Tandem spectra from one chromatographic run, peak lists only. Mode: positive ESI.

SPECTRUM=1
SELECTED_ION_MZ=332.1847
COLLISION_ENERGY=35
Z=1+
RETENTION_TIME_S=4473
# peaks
314.2299=999
229.0269=343
135.0066=204
247.2316=58
315.1151=52
195.0762=27
201.0441=27
210.2287=21

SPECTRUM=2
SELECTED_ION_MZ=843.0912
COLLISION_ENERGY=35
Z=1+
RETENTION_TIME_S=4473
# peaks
782.3825=999
825.2584=826
499.5911=511
728.9706=417
798.7333=220
418.4736=213
276.2111=151
697.4859=108

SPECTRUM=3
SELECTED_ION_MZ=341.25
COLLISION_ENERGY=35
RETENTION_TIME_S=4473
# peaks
323.2525=999
305.2836=41
247.2486=37
324.3707=32
161.0650=30
313.3117=26
297.1427=23

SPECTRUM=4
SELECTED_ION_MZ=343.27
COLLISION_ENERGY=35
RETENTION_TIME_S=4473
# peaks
325.3685=999
307.3506=35

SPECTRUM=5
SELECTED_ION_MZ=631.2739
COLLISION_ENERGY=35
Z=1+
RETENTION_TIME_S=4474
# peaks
600.3033=999
582.3270=986
614.1503=758
435.1011=263
581.2884=185
416.1235=107
417.3602=75
605.5169=46
434.2820=29
451.1726=24

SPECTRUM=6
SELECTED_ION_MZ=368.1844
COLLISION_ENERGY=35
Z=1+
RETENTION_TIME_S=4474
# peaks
231.2135=999
213.1051=672
121.0201=620
246.0943=339
137.9660=337
187.1847=145
333.1547=117
280.0724=110
189.0061=86
253.2851=60
255.2485=59
258.2255=49
218.1645=48
134.9714=47
147.9898=38
326.2714=30
219.1544=27
191.8663=23

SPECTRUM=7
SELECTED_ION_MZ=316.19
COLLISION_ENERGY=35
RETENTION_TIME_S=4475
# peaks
231.0750=999
203.0502=155
213.0582=125
298.2770=92
189.1801=87
137.0202=63
181.1166=60
256.2817=37
267.1290=36
199.1045=33
171.1563=27
180.1448=27
163.0024=26
284.2054=25
175.1748=25
299.2307=22

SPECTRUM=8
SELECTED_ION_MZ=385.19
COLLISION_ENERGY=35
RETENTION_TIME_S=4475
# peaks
272.1703=999
230.9895=255
367.2838=233
167.0758=172
353.1212=155
321.2071=93
357.2614=68
369.9883=60
349.1097=49
325.1355=46
366.3924=42
354.3386=39
313.2990=24
257.0189=21

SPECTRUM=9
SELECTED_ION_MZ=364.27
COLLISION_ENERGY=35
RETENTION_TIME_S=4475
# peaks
346.3664=999
227.0302=609
336.4081=310
328.7904=307
332.2976=277
295.2318=251
300.8566=190
120.9605=151
218.9936=102
140.9776=80
250.2510=78
276.2040=77
310.8722=75
307.0320=71
210.9092=70
262.2585=64
139.0584=41
196.8204=36
109.0826=34
349.3033=34
317.9692=34
127.1673=32

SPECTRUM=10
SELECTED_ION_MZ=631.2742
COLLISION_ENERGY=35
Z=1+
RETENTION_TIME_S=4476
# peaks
600.2325=999
582.2662=688
614.0739=332
433.3470=132
434.6650=122
564.4265=63
417.4565=49
435.4691=41
475.9861=28
568.5098=28
468.9706=25
572.2733=24
604.5911=23
579.3377=20

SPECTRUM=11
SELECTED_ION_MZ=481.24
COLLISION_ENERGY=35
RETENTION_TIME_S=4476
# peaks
463.1990=999
439.4959=197
450.9676=167
421.3223=167
450.0872=163
350.1502=118
416.4081=117
323.1189=113
445.0509=107
371.2566=103
368.0467=93
375.0208=88
472.4505=86
259.2466=80
399.3961=80
425.2446=71
389.7577=67
408.1885=65
347.2703=62
423.3804=60
351.3630=59
289.1984=59

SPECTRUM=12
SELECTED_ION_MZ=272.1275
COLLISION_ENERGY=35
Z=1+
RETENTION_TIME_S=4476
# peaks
202.0046=999
200.9706=422
241.1263=89
255.2437=79
237.2457=24

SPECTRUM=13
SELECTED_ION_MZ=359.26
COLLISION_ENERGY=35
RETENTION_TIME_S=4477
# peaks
341.2621=999
205.1217=159
265.1726=108
327.6889=50
331.2905=46
313.1959=42
255.1949=30
323.3191=28
247.1958=25
187.2097=24
332.1020=20

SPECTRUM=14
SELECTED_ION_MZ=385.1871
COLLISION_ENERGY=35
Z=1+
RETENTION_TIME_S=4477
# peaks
272.1934=999
231.1500=168
167.0737=133
366.7398=122
353.1354=113
367.4322=51
370.2507=30
293.3210=30
357.1251=29
354.3130=27
321.2795=25
113.9660=24

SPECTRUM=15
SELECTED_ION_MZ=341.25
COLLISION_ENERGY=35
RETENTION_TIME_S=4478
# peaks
323.3353=999
281.3099=62
305.2087=58
247.1441=47
314.2516=46
313.1931=38
263.0528=36
292.9237=30
185.2216=29
327.3034=27
319.9753=26
174.9131=26
295.3112=25
211.0483=22

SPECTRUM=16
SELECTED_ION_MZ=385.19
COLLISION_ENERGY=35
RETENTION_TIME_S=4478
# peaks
272.1415=999
231.0176=99
353.2998=99
167.0820=64
367.3843=52
113.9922=27
366.3073=24

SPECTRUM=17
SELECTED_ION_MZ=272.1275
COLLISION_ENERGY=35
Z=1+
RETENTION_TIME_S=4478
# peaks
202.1384=999
200.9818=504
255.1954=87
203.9748=45
203.0502=31
135.8420=30
173.9802=22
135.0181=20

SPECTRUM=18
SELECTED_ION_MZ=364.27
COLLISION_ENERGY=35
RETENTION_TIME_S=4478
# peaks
346.1846=999
227.0995=707
347.1800=381
328.2211=339
329.1930=252
164.0969=231
332.9111=223
320.3184=170
350.2369=167
323.2454=156
281.0781=148
121.0615=111
330.8724=104
225.2796=98
306.2358=97
176.9861=94
261.1862=93
304.3042=91
318.9926=89
301.2245=87
336.1414=82
238.0556=80

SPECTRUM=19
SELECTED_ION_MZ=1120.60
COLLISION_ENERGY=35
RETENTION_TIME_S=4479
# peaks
1059.7893=999
789.9626=555
1018.4797=446
990.0144=419
621.2378=404
473.8871=202
1103.0322=140
890.2159=129
1088.5891=124

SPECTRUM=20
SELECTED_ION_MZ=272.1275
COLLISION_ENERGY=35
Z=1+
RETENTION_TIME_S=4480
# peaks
201.0107=999
135.0136=41
203.0552=25
173.0509=23

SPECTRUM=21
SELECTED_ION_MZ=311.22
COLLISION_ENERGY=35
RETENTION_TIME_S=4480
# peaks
293.2495=999
255.1134=107
275.1085=106
181.1775=53
287.8632=50
281.2827=48
268.9113=42
283.2313=40
254.1626=33
195.1441=31
265.2654=26
215.1246=25
136.8987=24
187.1199=22
267.2866=22

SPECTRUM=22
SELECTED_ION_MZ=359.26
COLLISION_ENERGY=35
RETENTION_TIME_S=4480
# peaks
341.2341=999
251.1910=254
205.1217=182
323.3044=57
326.8759=52
313.1850=40
194.9762=31
262.3217=23
341.9459=22
268.2891=21

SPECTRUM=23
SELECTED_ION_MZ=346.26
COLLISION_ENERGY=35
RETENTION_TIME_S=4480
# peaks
328.1871=999
275.2365=444
189.0824=226
184.9933=180
328.8520=138
207.0450=132
293.0061=128
331.2546=110
229.2671=109
227.2374=109
210.0989=99
155.1445=94
311.2118=90
231.2237=83
235.2725=81
269.2264=67
208.8041=65
315.0113=64
201.0400=59
157.1107=59
253.2197=56
223.2505=46

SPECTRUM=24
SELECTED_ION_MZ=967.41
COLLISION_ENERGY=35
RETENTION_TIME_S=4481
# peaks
838.0413=999
949.4548=858
930.7918=615
850.4464=91
951.4583=52

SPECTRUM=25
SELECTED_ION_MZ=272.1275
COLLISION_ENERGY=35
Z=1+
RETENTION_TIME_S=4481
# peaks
201.0159=999
134.9873=42
202.9687=35

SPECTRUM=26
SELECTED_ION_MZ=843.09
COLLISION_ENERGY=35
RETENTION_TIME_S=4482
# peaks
753.5492=999
824.5587=542
669.6730=464
620.9973=458
604.2961=367
630.8101=338
799.1078=295
667.4355=246
495.1431=239
571.4611=176
504.2717=162
555.2087=110
712.5319=67
805.0433=55
551.4076=49
399.7552=37

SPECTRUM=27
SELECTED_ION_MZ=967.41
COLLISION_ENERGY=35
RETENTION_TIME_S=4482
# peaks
473.5104=999
864.1088=913
795.1953=493
528.1994=434
678.8134=221
508.2226=221
445.4292=202
773.3020=163

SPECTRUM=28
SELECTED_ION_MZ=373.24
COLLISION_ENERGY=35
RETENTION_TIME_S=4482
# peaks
355.1820=999
341.1068=203
265.2014=182
337.0477=161
219.1194=148
354.2331=114
167.1228=103
299.1279=68
337.9911=57
358.2001=55
207.2541=53
319.1674=44
314.2043=39
346.1422=38
279.1170=38
251.1512=33
269.1887=33
187.0156=30
222.8856=29
178.9958=29
248.9098=28
147.0390=28

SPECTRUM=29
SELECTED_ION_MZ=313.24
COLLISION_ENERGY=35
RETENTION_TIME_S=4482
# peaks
295.2674=999
277.3141=129
281.0744=53
298.1961=46
227.0839=33
94.9626=26
223.2169=22
240.9486=21

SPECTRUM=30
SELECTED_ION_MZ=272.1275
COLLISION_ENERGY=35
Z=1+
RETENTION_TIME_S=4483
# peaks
201.0751=999
135.0155=56
203.0667=42
173.0126=23

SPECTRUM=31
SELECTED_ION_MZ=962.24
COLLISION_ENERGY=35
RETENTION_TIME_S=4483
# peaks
926.6013=999
815.2115=585
732.8839=520
944.5552=475
794.2870=337
809.0184=296
666.3856=260
872.5397=118
917.3655=50
819.5103=40
657.0903=40

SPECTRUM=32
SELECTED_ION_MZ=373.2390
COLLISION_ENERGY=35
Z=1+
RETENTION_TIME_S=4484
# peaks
355.1984=999
219.1379=354
341.2444=315
337.3569=175
345.2234=156
327.1664=142
279.3215=135
358.1247=119
187.0984=118
273.1677=110
285.2079=93
313.3245=86
308.0645=84
328.9873=80
319.2441=79
267.0721=66
323.3427=62
167.1624=61
356.1182=53
272.2752=50
331.0275=44
339.2713=44

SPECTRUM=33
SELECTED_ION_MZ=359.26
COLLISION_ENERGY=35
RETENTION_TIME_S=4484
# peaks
341.2013=999
251.1892=131
265.3107=97
205.1422=71
247.1968=53
344.7156=48
327.1767=41
132.8821=40
328.0567=35
313.1193=33
207.2493=30
271.9797=24
315.1244=24
120.9362=22

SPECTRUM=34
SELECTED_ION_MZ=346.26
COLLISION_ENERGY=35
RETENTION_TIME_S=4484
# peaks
328.2014=999
201.1285=246
293.1711=223
275.2814=150
297.0167=142
329.2305=124
248.1408=94
279.2188=78
234.8491=74
317.3863=74
336.9375=71
170.1126=61
223.0770=53
191.9655=50
315.1849=50
332.2710=45
331.2111=44
165.0325=43
304.0580=42
295.3001=42
195.2117=40
191.1388=36

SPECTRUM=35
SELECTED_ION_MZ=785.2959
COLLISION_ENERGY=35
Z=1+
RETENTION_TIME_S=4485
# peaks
607.4339=999
635.3083=871
563.4034=612
767.2889=313
581.4478=181
653.4593=106
698.5496=72
608.5103=59
757.4680=55
589.5810=50
546.1331=41
731.3438=40
749.3741=39
728.2564=37
590.5449=35
721.1279=34
770.3868=33
491.4124=31
547.3609=31
633.4113=29
585.7513=24
429.4724=22

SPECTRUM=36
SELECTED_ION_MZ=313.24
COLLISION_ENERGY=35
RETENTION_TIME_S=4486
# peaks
295.2300=999
277.2543=148
281.2403=80
285.2026=35
271.2661=31
299.2433=26
253.0602=22
304.1856=21

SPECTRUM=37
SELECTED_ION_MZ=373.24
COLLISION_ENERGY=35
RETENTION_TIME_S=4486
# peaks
355.1562=999
341.1015=348
218.9952=272
358.2100=125
272.1571=106
309.3674=96
239.2925=93
313.2555=90
281.1990=88
337.3612=87
187.0685=83
327.0795=80
329.3598=79
356.2092=74
345.1041=65
207.1491=60
167.0652=57
363.7619=53
343.3696=52
190.9404=50
307.2040=45
179.1729=44

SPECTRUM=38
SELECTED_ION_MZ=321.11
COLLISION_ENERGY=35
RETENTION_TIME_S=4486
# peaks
160.9427=999
291.1497=418
149.0558=283
263.1394=170
130.9695=125
135.0223=98
303.1540=78
184.9003=61
293.2078=58
199.0347=53
306.2149=53
261.1953=46
279.1827=33
304.2245=25

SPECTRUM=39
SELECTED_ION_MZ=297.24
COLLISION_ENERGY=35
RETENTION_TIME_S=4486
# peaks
279.1533=999
239.1771=72
197.1382=62
261.2453=51
265.0093=43
185.0653=29
257.1036=24
243.1307=23
221.1952=22
253.1155=21

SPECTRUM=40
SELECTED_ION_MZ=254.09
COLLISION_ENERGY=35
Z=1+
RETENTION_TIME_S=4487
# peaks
150.8930=999
236.1601=384
152.0033=311
238.0294=191
218.0680=167
239.0289=166
197.2306=118
225.1445=112
226.0812=91
210.9506=69
128.9279=64
169.0034=60
95.0614=51
129.9757=50
237.0793=46
182.1321=43
206.1805=43
153.0470=39
145.9122=35
194.2472=32
217.2463=32

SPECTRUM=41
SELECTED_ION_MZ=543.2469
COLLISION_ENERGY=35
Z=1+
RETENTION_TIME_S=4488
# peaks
272.2060=999
524.7213=250
534.7233=97
483.9880=87
201.1778=84
506.6021=76
533.8796=72
497.3272=55
183.9774=52
341.2406=42
429.3650=41
508.3633=37
300.3751=37
398.3533=37
518.3344=36
435.1282=34
475.5204=33
336.2636=33
525.6281=33
483.2856=31
278.1115=31
528.4117=30

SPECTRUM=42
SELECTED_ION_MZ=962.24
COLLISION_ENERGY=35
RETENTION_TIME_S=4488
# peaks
944.6904=999
900.1194=939
826.6027=486
871.1803=417
865.7593=402
577.5247=314
448.2352=305
699.0470=302
285.1791=209

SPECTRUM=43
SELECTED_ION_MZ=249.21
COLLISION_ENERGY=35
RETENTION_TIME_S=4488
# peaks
172.9624=999
231.1206=146
217.0509=98
164.9885=92
175.1555=80
189.0012=54
190.9379=52
203.0357=50
221.8332=35
117.1190=33

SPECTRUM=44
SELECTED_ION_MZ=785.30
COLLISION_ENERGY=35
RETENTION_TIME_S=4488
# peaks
607.3338=999
563.3798=971
635.2609=929
767.1953=360
581.4991=156
768.2443=92
653.4580=65
566.5892=57
592.4252=48
770.3068=47
565.5777=47
608.6063=41
694.2337=30
707.7685=26
548.2361=24
732.9846=21
591.6360=21
589.3904=21

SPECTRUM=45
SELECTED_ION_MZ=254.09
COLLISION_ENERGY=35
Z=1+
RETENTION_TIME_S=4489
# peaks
236.1028=999
151.0858=885
238.1559=386
206.2227=296
151.8677=251
237.1540=241
146.0543=223
166.2021=167
137.0428=140
225.1562=130
169.1769=119
199.2539=108
218.1935=97
127.9817=94
188.8222=89
197.2098=89
153.0672=88
110.9429=84
139.9223=73
95.1051=71
223.9080=63
177.8897=62

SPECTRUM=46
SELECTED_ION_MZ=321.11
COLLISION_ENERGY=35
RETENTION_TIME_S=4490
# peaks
160.9906=999
291.1059=473
148.9030=386
263.0897=256
135.0511=80
303.1853=77
199.0525=65
131.0062=60
261.0690=42
279.1581=34
185.2003=34
274.9568=26
306.1398=21
302.2383=21

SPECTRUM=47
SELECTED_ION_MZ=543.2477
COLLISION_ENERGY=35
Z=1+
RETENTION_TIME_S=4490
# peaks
272.1307=999
525.3470=213
201.0909=121
523.9617=116
465.2416=89
496.1933=59
396.4420=57
358.8463=56
534.3879=50
302.3250=49
512.0814=42
511.0209=42
183.9605=38
429.2173=32
533.5437=25
483.5717=25
411.4815=22
289.3333=22
452.8953=22
180.2222=21
489.2227=21

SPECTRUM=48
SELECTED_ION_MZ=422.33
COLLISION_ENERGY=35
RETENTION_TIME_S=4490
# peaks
405.1796=999
404.1914=957
163.0762=688
363.4312=604
389.1661=498
402.3089=441
373.0293=413
197.1537=400
278.9646=336
348.3011=255
139.1735=249
323.1377=205
355.0207=202
390.9401=202
149.1166=175
359.3619=161
154.8429=151
311.9858=151
215.2411=122

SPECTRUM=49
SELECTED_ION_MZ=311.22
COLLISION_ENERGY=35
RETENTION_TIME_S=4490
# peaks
293.1706=999
275.1927=101
237.0667=32
255.0552=26
197.0709=23
239.1749=23
296.0836=21
279.0119=21

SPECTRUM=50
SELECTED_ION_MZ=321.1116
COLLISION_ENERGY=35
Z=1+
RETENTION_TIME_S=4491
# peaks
161.0491=999
148.9422=460
291.1731=310
263.0392=177
199.0335=91
134.9845=90
130.9504=77
306.1516=53
261.1794=47
185.0204=41
303.2106=41
173.0155=36
289.1195=33
279.3166=30

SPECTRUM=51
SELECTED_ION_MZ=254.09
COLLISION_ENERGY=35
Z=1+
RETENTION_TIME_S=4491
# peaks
150.9854=999
238.0878=251
152.0278=198
236.0871=174
225.1047=166
235.1871=105
226.1113=83
218.1156=68
128.9957=68
239.2067=60
197.1033=60
217.1841=58
182.1879=50
206.1392=48
209.8122=41
194.1917=38
198.1414=36

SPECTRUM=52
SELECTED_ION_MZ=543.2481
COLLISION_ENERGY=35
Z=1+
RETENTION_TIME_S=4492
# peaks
272.2712=999
510.8154=136
525.5029=127
201.0374=96
501.3085=86
390.3476=72
459.4052=66
359.2590=66
255.1127=61
315.8566=47
485.4492=47
268.8328=42
524.3560=40
506.5738=38
410.2737=35
526.4354=35
507.9611=28
421.2821=26
358.2182=23
408.0916=23
281.3090=21
458.2816=21

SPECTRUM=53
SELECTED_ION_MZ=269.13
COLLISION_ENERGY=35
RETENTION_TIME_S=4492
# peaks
241.0741=999
224.1826=559
252.1604=316
251.1102=298
254.2303=230
226.0182=190
237.0652=141
213.2005=84
171.9817=56
223.1087=37
200.2272=31
212.0690=30
195.9391=28
215.2343=27
198.0545=27
186.1477=25
227.1427=24
173.0298=24
234.0715=23

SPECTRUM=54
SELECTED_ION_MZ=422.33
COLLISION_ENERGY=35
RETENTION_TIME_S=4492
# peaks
404.3021=999
363.2289=503
407.2472=417
243.1593=300
233.1847=189
337.2847=113
405.2087=96
219.1613=85
373.3099=84
131.0374=82
173.0918=81
163.1941=79
345.3041=78
149.0941=73
403.6934=72
406.0926=66
151.0450=66
391.1546=60
354.9619=54
320.8685=45
394.4402=43
385.1073=43

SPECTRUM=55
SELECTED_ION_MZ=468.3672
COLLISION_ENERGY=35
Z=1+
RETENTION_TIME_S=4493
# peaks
376.3477=999
450.4038=954
451.4872=925
411.1388=677
146.8940=639
163.8057=621
426.8981=590
265.2670=537
206.7863=517
176.9566=446
390.6692=388
145.0719=253
409.1862=235
365.3264=194

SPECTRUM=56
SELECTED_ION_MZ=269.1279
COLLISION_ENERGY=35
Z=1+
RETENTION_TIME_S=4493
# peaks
241.0975=999
224.1782=588
251.1506=331
252.1793=326
226.0875=235
237.0944=224
254.1767=211
213.1605=59
212.0468=43
172.0080=38
198.1562=32
227.1522=29
240.0509=26
209.2419=25
173.0217=24
211.0159=24

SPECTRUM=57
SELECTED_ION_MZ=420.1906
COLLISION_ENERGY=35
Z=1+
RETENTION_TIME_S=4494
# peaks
402.1860=999
405.2531=328
360.2416=86
387.2165=25

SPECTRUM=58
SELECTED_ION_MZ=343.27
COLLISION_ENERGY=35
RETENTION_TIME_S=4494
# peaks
325.2761=999
258.1451=22

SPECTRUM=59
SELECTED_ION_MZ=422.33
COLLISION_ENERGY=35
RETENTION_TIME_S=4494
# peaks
404.2946=999
363.3391=436
407.3115=283
265.2273=212
405.0683=193
243.2383=143
389.0874=120
335.1563=98
177.1788=97
400.3502=78
364.1274=77
313.3537=76
320.0905=74
300.7301=69
308.8983=64
402.4132=63
217.2061=60
327.2786=58
394.1220=58
324.9230=55
239.2662=51
387.3531=49

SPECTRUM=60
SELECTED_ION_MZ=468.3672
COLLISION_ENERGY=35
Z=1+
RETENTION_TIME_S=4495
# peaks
247.2858=999
265.1783=915
289.3385=835
450.1304=827
391.3628=752
271.1982=718
163.0718=508
355.2537=458
402.1676=404
307.0772=368
176.9306=335
144.9509=295
451.1520=278
321.1915=276
335.0710=268
286.2399=268
422.2916=253
435.2909=245
410.2231=224
183.1256=216
238.9098=215
373.1450=214

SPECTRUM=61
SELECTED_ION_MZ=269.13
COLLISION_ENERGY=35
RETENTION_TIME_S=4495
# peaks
241.1377=999
224.1154=590
252.1085=410
226.1364=266
251.1236=233
254.1898=212
237.1019=143
172.0421=61
213.1190=56
196.2233=27

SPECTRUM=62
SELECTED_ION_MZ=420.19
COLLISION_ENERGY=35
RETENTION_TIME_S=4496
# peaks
402.2476=999
405.2467=329
360.2534=93
401.2782=43
392.2885=40
387.2982=32

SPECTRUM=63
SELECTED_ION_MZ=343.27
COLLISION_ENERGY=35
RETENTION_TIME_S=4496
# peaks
325.3165=999
258.0383=21

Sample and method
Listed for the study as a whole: food metagenome, blank sample
Mass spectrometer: LTQ-FT (Thermo Fisher Scientific)
This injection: food: Pork sausage Vienna; organism: food metagenome
Project: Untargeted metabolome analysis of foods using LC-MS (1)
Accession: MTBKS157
